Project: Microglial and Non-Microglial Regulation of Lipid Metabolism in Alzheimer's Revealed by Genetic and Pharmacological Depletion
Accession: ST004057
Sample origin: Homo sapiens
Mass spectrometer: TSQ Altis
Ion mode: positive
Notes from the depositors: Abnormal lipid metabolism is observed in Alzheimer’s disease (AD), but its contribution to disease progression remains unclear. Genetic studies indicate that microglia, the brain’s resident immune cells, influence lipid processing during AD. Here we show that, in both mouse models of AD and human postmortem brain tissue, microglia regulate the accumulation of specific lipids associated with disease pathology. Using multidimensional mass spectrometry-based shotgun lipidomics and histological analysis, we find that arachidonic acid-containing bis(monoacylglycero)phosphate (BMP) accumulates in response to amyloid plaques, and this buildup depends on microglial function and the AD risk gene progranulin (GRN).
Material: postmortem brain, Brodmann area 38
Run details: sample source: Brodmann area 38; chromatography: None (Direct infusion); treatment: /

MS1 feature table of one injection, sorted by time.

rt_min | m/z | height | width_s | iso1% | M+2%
0.07 | 595.0 | 3.0e5 | 5 | - | -
0.12 | 728.2 | 3.5e5 | 5 | - | -
0.12 | 673.7 | 3.0e5 | 7 | - | -
0.15 | 710.8 | 2.9e5 | 13 | - | -
0.18 | 840.2 | 4.5e5 | 7 | - | -
0.20 | 596.3 | 8.6e5 | 4 | 48 | -
0.20 | 558.4 | 6.0e5 | 14 | - | -
0.20 | 989.7 | 4.2e5 | 4 | - | -
0.20 | 686.4 | 4.1e5 | 27 | - | -
0.20 | 745.2 | 3.5e5 | 7 | - | -
0.20 | 829.1 | 3.4e5 | 14 | - | -
0.20 | 878.2 | 2.9e5 | 21 | - | -
0.22 | 629.4 | 7.2e5 | 12 | 42 | -
0.22 | 718.6 | 3.7e5 | 30 | - | -
0.22 | 569.1 | 3.7e5 | 10 | - | -
0.22 | 664.9 | 3.5e5 | 11 | - | -
0.22 | 688.9 | 3.5e5 | 16 | - | -
0.22 | 595.0 | 3.4e5 | 6 | - | -
0.22 | 648.8 | 3.1e5 | 32 | - | -
0.23 | 947.9 | 1.1e6 | 4 | - | -
0.23 | 589.0 | 3.9e5 | 15 | - | -
0.23 | 669.1 | 2.9e5 | 8 | - | -
0.25 | 607.4 | 4.0e5 | 27 | - | -
0.25 | 634.9 | 3.4e5 | 27 | - | -
0.25 | 553.5 | 3.3e5 | 38 | - | -
0.25 | 822.3 | 3.2e5 | 7 | - | -
0.25 | 664.6 | 3.2e5 | 21 | - | -
0.27 | 780.0 | 6.5e5 | 10 | - | -
0.27 | 595.5 | 6.2e5 | 54 | - | -
0.27 | 660.6 | 5.6e5 | 11 | - | -
0.27 | 713.9 | 4.5e5 | 12 | - | -
0.27 | 685.9 | 3.4e5 | 27 | - | -
0.27 | 614.7 | 3.4e5 | 28 | - | -
0.27 | 551.4 | 3.4e5 | 10 | - | -
0.27 | 623.1 | 3.3e5 | 31 | - | -
0.28 | 749.8 | 4.5e5 | 31 | - | -
0.28 | 579.3 | 3.7e5 | 50 | - | -
0.28 | 705.8 | 3.7e5 | 8 | - | -
0.28 | 719.4 | 3.6e5 | 50 | - | -
0.28 | 589.4 | 3.5e5 | 43 | - | -
